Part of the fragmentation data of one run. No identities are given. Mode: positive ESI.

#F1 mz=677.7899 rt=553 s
99.0793, 6 | 175.1332, 9 | 285.0718, 5 | 344.2122, 6 | 405.2491, 6 | 413.0922, 5 | 491.3239, 6 | 673.2132, 5 | 675.4550, 11 | 677.7917, 100

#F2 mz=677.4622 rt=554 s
117.0869, 13 | 137.1065, 18 | 223.8072, 8 | 233.1716, 10 | 235.1596, 11 | 389.2449, 8 | 647.4461, 8 | 675.4625, 10 | 675.6027, 9 | 677.4565, 100

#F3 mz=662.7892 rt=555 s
87.0440, 48 | 137.1067, 33 | 215.1545, 56 | 235.1707, 27 | 242.2091, 28 | 273.6953, 27 | 503.2906, 33 | 659.4818, 54 | 660.7970, 29 | 662.7858, 100

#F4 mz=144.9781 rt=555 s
121.9648, 100 | 122.9690, 2 | 123.9629, 3 | 131.9604, 35 | 144.9810, 30

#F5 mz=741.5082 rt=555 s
79.0655, 11 | 117.0897, 14 | 128.0778, 11 | 175.1331, 41 | 187.1344, 11 | 302.2035, 11 | 738.4951, 16 | 739.5041, 12 | 739.5855, 19 | 741.5155, 100

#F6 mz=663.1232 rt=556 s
108.0855, 72 | 175.1326, 100 | 177.1214, 59 | 186.1178, 57 | 204.1559, 67 | 207.0322, 51 | 243.1572, 64 | 247.8278, 59 | 660.4741, 60 | 661.4960, 63

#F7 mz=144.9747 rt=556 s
121.9654, 100 | 122.9667, 2 | 123.9623, 3 | 131.9611, 23 | 133.9637, 1

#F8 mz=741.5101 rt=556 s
175.1384, 95 | 212.8709, 84 | 341.1586, 91 | 411.3616, 84 | 438.3686, 84 | 656.4561, 86 | 738.5858, 100 | 739.3065, 98 | 739.5462, 98 | 739.6125, 91

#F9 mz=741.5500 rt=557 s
101.0980, 7 | 113.0496, 8 | 117.0876, 7 | 323.7365, 9 | 485.2879, 6 | 738.5020, 7 | 738.9961, 8 | 739.1944, 7 | 739.5452, 10 | 741.5439, 100

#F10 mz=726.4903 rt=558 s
117.0903, 10 | 215.1428, 9 | 255.0770, 9 | 369.3178, 9 | 526.3419, 10 | 678.1347, 9 | 697.9803, 10 | 723.4957, 11 | 723.5784, 13 | 726.4850, 100

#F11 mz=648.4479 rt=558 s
87.0416, 24 | 108.0856, 16 | 117.0888, 28 | 224.1717, 15 | 233.1718, 20 | 264.2647, 54 | 313.2191, 14 | 645.4438, 17 | 645.5444, 15 | 648.4428, 100

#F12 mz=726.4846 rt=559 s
157.1207, 11 | 172.1136, 9 | 291.2120, 10 | 325.2186, 8 | 723.5154, 13 | 723.5757, 15 | 724.0168, 20 | 724.5093, 9 | 724.8335, 13 | 726.4920, 100

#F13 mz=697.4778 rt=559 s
123.0418, 8 | 130.1002, 10 | 150.1023, 12 | 209.7894, 9 | 258.1692, 11 | 271.1335, 10 | 695.0084, 15 | 695.4881, 9 | 695.5247, 10 | 697.4743, 100

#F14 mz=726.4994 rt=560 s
84.0876, 17 | 99.0762, 18 | 117.0896, 18 | 157.1211, 27 | 437.2796, 22 | 685.4238, 18 | 697.9815, 19 | 724.4261, 20 | 724.4984, 41 | 726.4902, 100

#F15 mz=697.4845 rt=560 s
123.0404, 43 | 157.1179, 55 | 186.1250, 73 | 307.1230, 41 | 385.2324, 47 | 528.0118, 43 | 534.4163, 39 | 694.4563, 41 | 694.5605, 43 | 695.5279, 100

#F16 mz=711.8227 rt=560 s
188.1423, 11 | 190.1303, 10 | 213.0359, 10 | 214.1285, 9 | 235.1575, 10 | 293.1813, 10 | 423.2147, 15 | 709.5779, 15 | 709.6185, 10 | 711.8161, 100

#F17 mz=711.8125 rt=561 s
137.1060, 14 | 157.0988, 9 | 166.1267, 19 | 204.1478, 9 | 288.1754, 12 | 431.2742, 12 | 708.5248, 9 | 709.4563, 11 | 709.5403, 10 | 711.8157, 100

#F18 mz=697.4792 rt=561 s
108.0878, 6 | 115.0747, 10 | 238.1562, 6 | 266.0620, 6 | 273.1880, 7 | 463.2946, 7 | 694.4811, 7 | 695.3815, 7 | 695.5007, 6 | 697.4799, 100

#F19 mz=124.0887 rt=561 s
83.0602, 1 | 124.0861, 100

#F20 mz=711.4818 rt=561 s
157.1028, 8 | 175.1381, 8 | 209.1934, 8 | 283.2654, 8 | 291.2114, 8 | 389.2508, 8 | 677.4082, 11 | 699.6238, 8 | 708.8730, 8 | 711.4772, 100

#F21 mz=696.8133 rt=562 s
115.0748, 76 | 137.1054, 100 | 210.1037, 74 | 215.1540, 72 | 219.1566, 76 | 233.1794, 94 | 395.2724, 70 | 515.0123, 76 | 601.3881, 74 | 693.4867, 94

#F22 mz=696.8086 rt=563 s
99.0789, 16 | 215.1459, 20 | 337.1235, 12 | 389.2534, 12 | 501.3504, 10 | 505.3375, 10 | 693.4714, 12 | 694.4490, 15 | 694.5443, 14 | 696.8034, 100

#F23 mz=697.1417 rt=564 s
117.0896, 14 | 166.1190, 7 | 264.1842, 7 | 316.2023, 10 | 618.8755, 7 | 679.4056, 7 | 695.0815, 9 | 695.5284, 8 | 695.5958, 7 | 697.1312, 100

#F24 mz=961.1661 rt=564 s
567.2332, 5 | 568.9691, 5 | 623.0454, 5 | 631.9466, 6 | 796.5106, 5 | 814.5595, 7 | 950.7625, 6 | 958.6809, 8 | 959.6407, 8 | 961.1688, 100

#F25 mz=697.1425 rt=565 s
99.0796, 7 | 117.0875, 9 | 137.1067, 9 | 163.9023, 6 | 175.1292, 5 | 219.0537, 5 | 440.3661, 6 | 679.4615, 9 | 694.4612, 7 | 697.1378, 100

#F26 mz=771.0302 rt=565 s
79.0511, 27 | 117.0918, 30 | 185.1153, 32 | 262.2539, 100 | 283.2646, 72 | 460.2785, 29 | 573.5234, 32 | 606.4084, 27 | 676.4702, 28 | 768.5553, 49

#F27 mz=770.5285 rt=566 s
101.1008, 15 | 150.0815, 10 | 194.9991, 12 | 262.2497, 23 | 281.2758, 11 | 283.2637, 13 | 454.2791, 11 | 711.4845, 14 | 768.5468, 20 | 770.5241, 100

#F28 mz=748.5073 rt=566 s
150.0937, 8 | 179.1082, 7 | 293.0738, 8 | 726.5004, 9 | 745.4944, 48 | 745.5969, 8 | 745.8331, 23 | 746.1750, 39 | 746.5168, 24 | 748.5099, 100

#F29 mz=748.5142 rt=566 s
99.0837, 11 | 175.1296, 8 | 468.2908, 8 | 744.6041, 8 | 745.5072, 32 | 745.8375, 34 | 746.0397, 20 | 746.1739, 29 | 746.5226, 20 | 748.5132, 100

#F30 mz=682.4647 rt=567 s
214.1359, 8 | 281.8557, 12 | 389.2541, 9 | 625.3717, 8 | 678.6915, 8 | 679.4753, 9 | 680.0933, 10 | 680.3266, 8 | 680.4661, 11 | 682.4623, 100

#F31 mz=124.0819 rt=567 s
83.0603, 100 | 96.0421, 42 | 107.0600, 60 | 108.0704, 47

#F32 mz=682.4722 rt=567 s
117.0906, 19 | 166.1295, 11 | 215.1452, 7 | 216.1536, 8 | 233.1757, 16 | 247.8343, 7 | 289.1961, 8 | 302.7152, 10 | 679.1136, 10 | 682.4641, 100

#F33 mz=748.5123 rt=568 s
283.2648, 14 | 683.8372, 11 | 745.4978, 24 | 745.8377, 58 | 746.0300, 16 | 746.1713, 33 | 746.4872, 15 | 746.5596, 13 | 746.8345, 15 | 748.5172, 100

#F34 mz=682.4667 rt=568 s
108.0856, 8 | 115.0753, 11 | 157.1210, 8 | 159.1400, 6 | 195.1505, 6 | 505.3598, 5 | 645.4389, 11 | 653.4640, 6 | 680.4626, 8 | 682.4634, 100

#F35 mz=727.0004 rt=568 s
101.0693, 22 | 107.9646, 10 | 157.1198, 13 | 284.2601, 10 | 310.8301, 12 | 559.0883, 13 | 724.4157, 13 | 724.5224, 25 | 725.0377, 17 | 727.0042, 100

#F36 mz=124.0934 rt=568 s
79.0518, 16 | 83.0581, 100 | 105.9562, 15

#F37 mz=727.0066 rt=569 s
85.1009, 4 | 117.0894, 5 | 253.1635, 6 | 273.1855, 8 | 283.2612, 7 | 419.2242, 6 | 723.4808, 6 | 724.0237, 16 | 724.5262, 25 | 727.0039, 100

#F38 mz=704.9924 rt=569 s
108.0867, 12 | 319.1375, 8 | 355.0634, 8 | 444.3145, 8 | 648.8076, 11 | 683.4686, 8 | 701.3401, 10 | 702.5080, 9 | 703.4780, 20 | 704.9844, 100

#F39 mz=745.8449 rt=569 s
233.8124, 10 | 283.2617, 14 | 439.1987, 13 | 487.3010, 11 | 737.5040, 11 | 742.5132, 15 | 743.8718, 11 | 744.1713, 14 | 744.2960, 11 | 745.8367, 100

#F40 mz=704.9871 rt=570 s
283.2618, 9 | 284.2601, 6 | 383.2591, 6 | 583.9244, 6 | 645.4761, 6 | 702.0075, 10 | 702.5061, 16 | 702.6912, 6 | 703.3263, 8 | 704.9943, 100

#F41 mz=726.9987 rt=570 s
115.0733, 8 | 166.1325, 8 | 277.1770, 9 | 685.4313, 10 | 723.3940, 10 | 724.0294, 10 | 724.5446, 7 | 725.0154, 9 | 725.4550, 7 | 727.0020, 100

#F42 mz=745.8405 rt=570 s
99.0838, 15 | 108.0830, 16 | 175.1339, 12 | 235.1567, 14 | 283.2619, 11 | 395.2693, 10 | 478.2962, 15 | 498.2185, 11 | 744.1868, 27 | 745.8364, 100

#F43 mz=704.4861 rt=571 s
283.2616, 6 | 439.2754, 2 | 553.3484, 2 | 682.1255, 3 | 701.4578, 5 | 701.5143, 4 | 701.8033, 4 | 702.0042, 10 | 702.5081, 9 | 704.4898, 100

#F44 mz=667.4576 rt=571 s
108.0863, 8 | 115.0738, 10 | 233.1718, 8 | 247.8389, 8 | 371.2526, 8 | 417.9144, 8 | 664.4584, 8 | 665.3541, 10 | 665.4477, 9 | 667.4521, 100

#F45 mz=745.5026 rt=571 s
157.1203, 8 | 197.0161, 8 | 207.0122, 7 | 253.1612, 7 | 259.1800, 7 | 273.1837, 14 | 382.9625, 9 | 449.2785, 9 | 519.3482, 9 | 745.5038, 100

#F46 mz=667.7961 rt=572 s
108.0831, 7 | 175.1317, 16 | 195.8067, 14 | 438.2939, 7 | 581.4263, 10 | 664.4582, 8 | 664.6663, 7 | 665.4434, 8 | 665.9689, 7 | 667.7923, 100

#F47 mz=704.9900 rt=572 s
117.0894, 9 | 199.1562, 4 | 283.2611, 8 | 398.2872, 6 | 475.3614, 5 | 574.4158, 6 | 701.6041, 5 | 702.0034, 9 | 702.5113, 9 | 704.9894, 100

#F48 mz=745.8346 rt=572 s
89.0596, 11 | 137.1062, 9 | 206.1489, 11 | 243.1593, 10 | 283.0759, 11 | 345.1494, 9 | 391.2209, 10 | 615.4453, 9 | 744.1801, 11 | 745.8420, 100

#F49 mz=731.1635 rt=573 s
108.0885, 12 | 154.0965, 8 | 315.8695, 8 | 559.3627, 8 | 686.4290, 8 | 727.4940, 26 | 727.5636, 14 | 729.4958, 26 | 729.5979, 17 | 731.1636, 100

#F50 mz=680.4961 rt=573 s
157.1236, 48 | 206.1365, 36 | 233.1711, 60 | 282.1877, 44 | 283.2614, 100 | 403.2739, 48 | 461.3007, 40 | 677.4437, 47 | 678.4881, 39 | 680.4970, 52

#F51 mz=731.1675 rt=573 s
311.2051, 12 | 361.2110, 9 | 684.4602, 9 | 727.5059, 11 | 727.6414, 11 | 728.5205, 9 | 728.5695, 17 | 729.5018, 15 | 729.5721, 11 | 731.1622, 100

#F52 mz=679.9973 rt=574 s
101.0960, 37 | 283.2684, 48 | 344.8934, 38 | 353.2347, 45 | 380.2440, 47 | 460.2877, 36 | 669.3845, 37 | 677.4296, 36 | 677.4755, 72 | 679.9935, 100

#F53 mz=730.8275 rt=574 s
99.0812, 11 | 213.0979, 9 | 215.1635, 11 | 359.2234, 9 | 363.9185, 10 | 666.4854, 9 | 726.9971, 21 | 727.3920, 9 | 727.4935, 16 | 730.8260, 100

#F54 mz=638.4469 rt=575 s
221.1117, 7 | 242.1076, 8 | 265.2714, 9 | 283.2622, 13 | 351.1156, 11 | 496.8388, 7 | 634.8640, 8 | 635.4296, 10 | 635.4622, 13 | 638.4510, 100

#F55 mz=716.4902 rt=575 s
101.0991, 7 | 117.0896, 9 | 215.1524, 10 | 234.8262, 7 | 294.8856, 9 | 354.9042, 8 | 568.4723, 7 | 662.4773, 11 | 714.5752, 9 | 716.4879, 100

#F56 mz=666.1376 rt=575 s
108.0862, 100 | 117.0879, 59 | 137.1065, 57 | 186.1257, 84 | 244.1688, 70 | 283.2637, 87 | 621.4288, 83 | 663.4302, 90 | 663.4763, 63 | 663.5599, 73

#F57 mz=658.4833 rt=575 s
197.0740, 39 | 209.1418, 34 | 228.8156, 35 | 229.1554, 42 | 273.1752, 37 | 315.2179, 32 | 352.2379, 33 | 409.2679, 37 | 467.3062, 100 | 658.4846, 100

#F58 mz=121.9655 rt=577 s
95.0631, 5 | 121.9650, 100

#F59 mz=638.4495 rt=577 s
181.0655, 3 | 283.2603, 7 | 291.2185, 3 | 308.2613, 3 | 371.3263, 3 | 413.2870, 3 | 569.3806, 3 | 635.9598, 6 | 636.4718, 8 | 638.4478, 100

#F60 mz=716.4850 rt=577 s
247.8305, 6 | 248.1624, 6 | 366.2483, 7 | 395.2498, 6 | 505.3423, 7 | 535.1042, 8 | 713.5859, 9 | 714.0640, 7 | 714.8403, 9 | 716.4835, 100

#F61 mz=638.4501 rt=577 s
169.0492, 2 | 283.2605, 3 | 427.0313, 2 | 512.7526, 2 | 569.3797, 5 | 571.3855, 3 | 635.9651, 9 | 636.4343, 3 | 636.4750, 5 | 638.4473, 100

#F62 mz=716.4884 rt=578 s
113.0691, 5 | 166.1342, 6 | 175.1323, 7 | 181.0785, 5 | 233.1697, 5 | 289.1964, 6 | 667.4822, 6 | 691.3897, 5 | 699.4808, 5 | 716.4869, 100

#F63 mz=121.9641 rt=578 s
90.9357, 3 | 103.9542, 2 | 108.9277, 2 | 121.9653, 100

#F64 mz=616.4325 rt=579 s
227.9231, 22 | 245.9356, 33 | 287.9449, 23 | 289.9445, 24 | 351.9611, 20 | 455.9872, 28 | 477.9863, 20 | 540.0044, 53 | 558.0178, 24 | 616.4357, 100

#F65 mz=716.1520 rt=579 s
115.0675, 6 | 259.8338, 5 | 339.7367, 6 | 582.8923, 5 | 605.3887, 6 | 704.2180, 5 | 712.5599, 7 | 713.5017, 6 | 714.5448, 7 | 716.1525, 100

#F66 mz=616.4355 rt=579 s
245.9376, 25 | 247.9323, 33 | 331.9493, 22 | 413.9735, 22 | 455.9854, 20 | 475.9935, 24 | 477.9906, 23 | 540.0045, 33 | 558.0142, 19 | 616.4341, 100

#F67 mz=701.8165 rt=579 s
117.0905, 13 | 195.8000, 12 | 200.0962, 11 | 206.1395, 11 | 213.1114, 14 | 237.1560, 12 | 389.2526, 12 | 563.3874, 12 | 699.5697, 12 | 701.8094, 100

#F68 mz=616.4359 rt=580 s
245.9368, 18 | 246.9213, 13 | 269.9337, 14 | 287.9485, 23 | 331.9541, 14 | 393.9712, 12 | 475.9961, 15 | 540.0049, 29 | 558.0197, 16 | 616.4382, 100

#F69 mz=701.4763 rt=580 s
99.0805, 11 | 108.0832, 13 | 137.1053, 28 | 157.1032, 15 | 215.1460, 13 | 235.1628, 10 | 267.1754, 13 | 336.8563, 10 | 699.5782, 9 | 701.4812, 100

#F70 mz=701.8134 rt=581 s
115.0717, 7 | 132.0876, 6 | 137.1030, 6 | 173.0738, 6 | 175.1303, 6 | 534.8094, 9 | 698.5061, 9 | 699.5513, 7 | 699.9802, 7 | 701.8144, 100

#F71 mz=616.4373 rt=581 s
245.9369, 28 | 247.9313, 29 | 287.9468, 38 | 289.9414, 30 | 351.9571, 27 | 393.9681, 42 | 413.9764, 28 | 475.9930, 27 | 539.9984, 54 | 616.4335, 100

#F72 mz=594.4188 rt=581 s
125.0967, 6 | 169.0835, 7 | 201.1275, 6 | 243.1418, 6 | 256.8235, 7 | 275.0376, 7 | 283.2648, 9 | 591.3682, 6 | 592.4333, 9 | 594.4229, 100

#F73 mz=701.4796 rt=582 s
139.0723, 5 | 157.1191, 4 | 234.8372, 5 | 371.2344, 6 | 375.2346, 5 | 669.3812, 5 | 687.4286, 4 | 698.9987, 5 | 699.3083, 6 | 701.4789, 100

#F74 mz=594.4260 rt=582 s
160.9150, 7 | 176.9945, 7 | 177.0130, 6 | 233.1146, 6 | 449.2848, 7 | 473.1230, 6 | 488.3093, 7 | 491.2957, 6 | 591.1597, 6 | 594.4223, 100

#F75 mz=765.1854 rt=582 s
158.0546, 9 | 308.8785, 13 | 389.2036, 11 | 421.2637, 12 | 424.1401, 10 | 591.8748, 10 | 640.9236, 9 | 738.8138, 9 | 761.0158, 10 | 765.1882, 100

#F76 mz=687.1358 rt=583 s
108.0872, 19 | 244.1661, 20 | 280.1700, 12 | 305.2021, 13 | 627.5814, 12 | 680.4530, 12 | 683.3668, 14 | 684.5586, 14 | 685.4266, 20 | 687.1329, 100

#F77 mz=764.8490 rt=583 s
117.0897, 19 | 233.1731, 19 | 311.2081, 20 | 397.2892, 31 | 438.7859, 26 | 535.1107, 18 | 705.4745, 19 | 762.4545, 19 | 763.2365, 25 | 764.8403, 100

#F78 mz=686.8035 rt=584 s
117.0851, 9 | 166.1329, 10 | 262.7036, 9 | 306.1362, 9 | 403.2447, 17 | 467.3197, 17 | 683.5663, 12 | 684.4675, 13 | 684.5776, 11 | 686.8002, 100

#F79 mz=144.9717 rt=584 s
121.9652, 100 | 122.9689, 2 | 123.9634, 6 | 131.9607, 36 | 133.9587, 2

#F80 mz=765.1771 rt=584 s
178.0193, 59 | 353.1950, 65 | 476.3350, 67 | 497.8183, 73 | 505.8519, 59 | 661.4517, 76 | 689.4796, 100 | 716.1590, 63 | 726.8465, 71 | 763.5296, 67

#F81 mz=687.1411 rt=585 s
101.0944, 6 | 233.1745, 7 | 325.2166, 9 | 403.2589, 8 | 505.3160, 6 | 679.4465, 7 | 683.5402, 11 | 685.3753, 6 | 685.4450, 8 | 687.1349, 100

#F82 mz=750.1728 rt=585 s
108.0866, 23 | 195.1502, 16 | 277.1827, 17 | 312.2179, 15 | 351.9094, 15 | 708.7163, 16 | 746.5630, 16 | 748.4947, 15 | 748.5589, 18 | 750.1760, 100

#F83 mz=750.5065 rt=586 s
137.1088, 6 | 175.1389, 6 | 329.1846, 5 | 333.2384, 6 | 513.8627, 5 | 640.7036, 7 | 651.4048, 5 | 701.8087, 6 | 748.5183, 7 | 750.5071, 100

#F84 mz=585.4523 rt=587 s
156.0751, 7 | 242.8564, 7 | 285.9507, 9 | 299.2963, 7 | 363.2372, 7 | 497.2113, 7 | 557.9795, 7 | 558.0207, 15 | 583.3192, 7 | 585.4481, 100

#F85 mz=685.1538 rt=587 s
117.0910, 100 | 133.1010, 41 | 217.1069, 46 | 331.2084, 44 | 447.2897, 52 | 632.5848, 41 | 646.0098, 40 | 682.4764, 72 | 683.5404, 52 | 685.1484, 40

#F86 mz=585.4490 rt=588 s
179.0892, 3 | 197.0869, 3 | 200.1102, 3 | 248.8713, 3 | 393.9702, 3 | 558.0155, 10 | 563.5482, 4 | 583.2371, 4 | 583.4289, 3 | 585.4482, 100

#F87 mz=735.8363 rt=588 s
233.1696, 8 | 271.1154, 10 | 302.2102, 7 | 444.7874, 7 | 448.3066, 7 | 732.1239, 9 | 733.5018, 20 | 734.0184, 27 | 734.0863, 8 | 735.8328, 100

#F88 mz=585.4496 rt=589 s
80.9489, 2 | 123.0790, 2 | 271.1158, 2 | 282.2837, 1 | 366.0280, 2 | 372.2818, 2 | 558.0138, 5 | 583.2745, 2 | 583.3375, 3 | 585.4473, 100

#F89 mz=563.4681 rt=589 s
209.1133, 100 | 237.1136, 71 | 238.1169, 15 | 293.1700, 23 | 310.3214, 15 | 353.1672, 15 | 560.3918, 14 | 561.3412, 17 | 561.3870, 15 | 563.4662, 46

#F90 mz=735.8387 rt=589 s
173.0777, 9 | 367.2794, 9 | 569.3850, 8 | 664.2508, 7 | 687.4682, 7 | 728.4994, 7 | 733.5005, 16 | 733.8495, 11 | 734.0135, 14 | 735.8376, 100

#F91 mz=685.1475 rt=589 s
195.8013, 57 | 233.1793, 57 | 244.1690, 49 | 293.8747, 48 | 305.8704, 53 | 346.1948, 48 | 506.3434, 49 | 682.1191, 100 | 682.4619, 51 | 685.1566, 57

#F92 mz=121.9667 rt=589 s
83.0625, 4 | 100.9466, 5 | 121.9644, 100

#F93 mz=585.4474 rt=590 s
85.0644, 3 | 197.1863, 3 | 257.1228, 3 | 323.0878, 3 | 476.9965, 3 | 527.3907, 3 | 558.0217, 5 | 564.5608, 3 | 583.0383, 3 | 585.4490, 100

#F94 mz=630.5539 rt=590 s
137.0623, 10 | 226.9568, 10 | 282.0605, 11 | 353.2047, 12 | 405.0336, 11 | 460.8962, 11 | 612.5367, 11 | 627.1508, 18 | 627.4445, 13 | 630.5539, 100

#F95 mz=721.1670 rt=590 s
237.1507, 100 | 339.8953, 52 | 342.2028, 46 | 353.2690, 99 | 401.0310, 49 | 452.2896, 48 | 539.2989, 49 | 651.4220, 55 | 701.8062, 60 | 718.5123, 52

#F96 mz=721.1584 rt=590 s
203.1070, 10 | 233.1897, 10 | 365.1718, 10 | 505.3277, 11 | 717.5093, 11 | 719.4055, 14 | 719.4760, 12 | 719.5445, 11 | 719.6550, 11 | 721.1558, 100

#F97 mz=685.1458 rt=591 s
247.8226, 75 | 305.8645, 68 | 313.2276, 59 | 364.2591, 71 | 664.1229, 61 | 666.7125, 79 | 677.1388, 62 | 681.5182, 59 | 681.8137, 100 | 682.9773, 59

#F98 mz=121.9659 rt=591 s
103.9594, 5 | 116.9707, 4 | 121.9653, 100

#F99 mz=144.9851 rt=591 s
103.9528, 2 | 121.9655, 100 | 122.9677, 1 | 123.9646, 4 | 131.9607, 30 | 132.9615, 2 | 133.9577, 1 | 144.9813, 31

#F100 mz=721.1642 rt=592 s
108.0863, 41 | 127.1091, 19 | 225.1772, 20 | 273.1861, 30 | 438.0052, 20 | 495.2644, 20 | 617.0547, 22 | 628.1266, 21 | 719.4799, 19 | 721.1542, 100

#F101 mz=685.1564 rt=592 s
186.1260, 74 | 317.2855, 47 | 391.3011, 48 | 447.2873, 100 | 525.3392, 48 | 621.3856, 52 | 681.7932, 68 | 682.4612, 49 | 682.5787, 68 | 683.3734, 63

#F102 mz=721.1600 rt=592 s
186.1269, 10 | 243.1584, 7 | 344.9075, 7 | 429.2772, 7 | 467.7979, 7 | 717.6046, 9 | 719.4159, 7 | 719.4791, 8 | 719.5098, 10 | 721.1534, 100

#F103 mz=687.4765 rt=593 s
215.1450, 7 | 247.1331, 5 | 305.8682, 6 | 324.7256, 5 | 389.2464, 6 | 500.9692, 5 | 685.1357, 6 | 685.4514, 13 | 685.9601, 5 | 687.4700, 100

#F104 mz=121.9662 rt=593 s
98.9499, 2 | 103.9601, 4 | 108.0681, 3 | 121.9644, 100

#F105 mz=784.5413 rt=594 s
108.0887, 8 | 253.1935, 6 | 313.1898, 8 | 336.9821, 7 | 387.1453, 6 | 648.4365, 6 | 782.5339, 20 | 782.8660, 8 | 782.9874, 8 | 784.5421, 100

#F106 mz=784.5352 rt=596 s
117.0842, 5 | 179.0676, 7 | 219.1545, 5 | 243.1242, 5 | 596.8933, 5 | 706.8117, 5 | 726.3975, 5 | 782.0626, 7 | 782.5605, 10 | 784.5309, 100

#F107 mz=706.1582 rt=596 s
244.1752, 82 | 249.2380, 67 | 298.0777, 61 | 350.9824, 65 | 583.3983, 73 | 686.8005, 75 | 703.3456, 75 | 703.5492, 65 | 703.9968, 100 | 704.5427, 80

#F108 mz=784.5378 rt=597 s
101.0588, 6 | 157.1183, 11 | 329.1938, 6 | 625.2366, 6 | 735.4928, 7 | 745.2836, 6 | 782.0701, 7 | 782.5450, 7 | 782.5896, 9 | 784.5386, 100

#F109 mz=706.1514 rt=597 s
186.1306, 14 | 206.1386, 10 | 216.1389, 10 | 247.8326, 10 | 363.2399, 10 | 456.3114, 10 | 661.4454, 10 | 678.7426, 14 | 703.3477, 11 | 706.1501, 100

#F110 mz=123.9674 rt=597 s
83.0611, 16 | 123.9639, 100

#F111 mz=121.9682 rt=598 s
98.9488, 3 | 121.9654, 100

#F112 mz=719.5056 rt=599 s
175.1415, 36 | 369.0013, 39 | 397.9414, 39 | 438.2835, 62 | 467.3147, 47 | 551.3207, 36 | 673.3643, 39 | 716.1774, 44 | 717.6247, 45 | 719.5033, 100

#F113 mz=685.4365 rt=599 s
124.0424, 5 | 264.9911, 5 | 359.7498, 5 | 367.2008, 6 | 581.3671, 8 | 682.4907, 9 | 682.8014, 6 | 682.9277, 7 | 683.4325, 14 | 685.4370, 100

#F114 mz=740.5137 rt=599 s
123.0388, 18 | 179.0672, 13 | 397.1844, 13 | 517.3450, 15 | 549.3365, 13 | 606.0690, 17 | 618.2761, 16 | 720.8203, 23 | 738.5175, 18 | 740.5148, 100

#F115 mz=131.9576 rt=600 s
121.9654, 100 | 122.9664, 5 | 123.9647, 12 | 131.9601, 35

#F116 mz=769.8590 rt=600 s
171.0571, 7 | 185.0381, 7 | 231.1960, 8 | 395.7728, 8 | 443.3506, 7 | 653.4293, 8 | 721.1453, 7 | 740.5034, 7 | 768.2001, 9 | 769.8541, 100

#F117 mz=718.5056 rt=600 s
268.0151, 23 | 317.2067, 19 | 478.3828, 17 | 551.3256, 20 | 576.3905, 18 | 594.8575, 17 | 607.4010, 18 | 694.0004, 17 | 713.4963, 20 | 718.5042, 100

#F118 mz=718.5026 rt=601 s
264.1625, 14 | 302.2096, 14 | 466.2911, 23 | 663.4470, 22 | 679.4659, 13 | 715.4612, 14 | 715.5341, 13 | 715.6068, 14 | 715.8165, 13 | 718.5052, 100
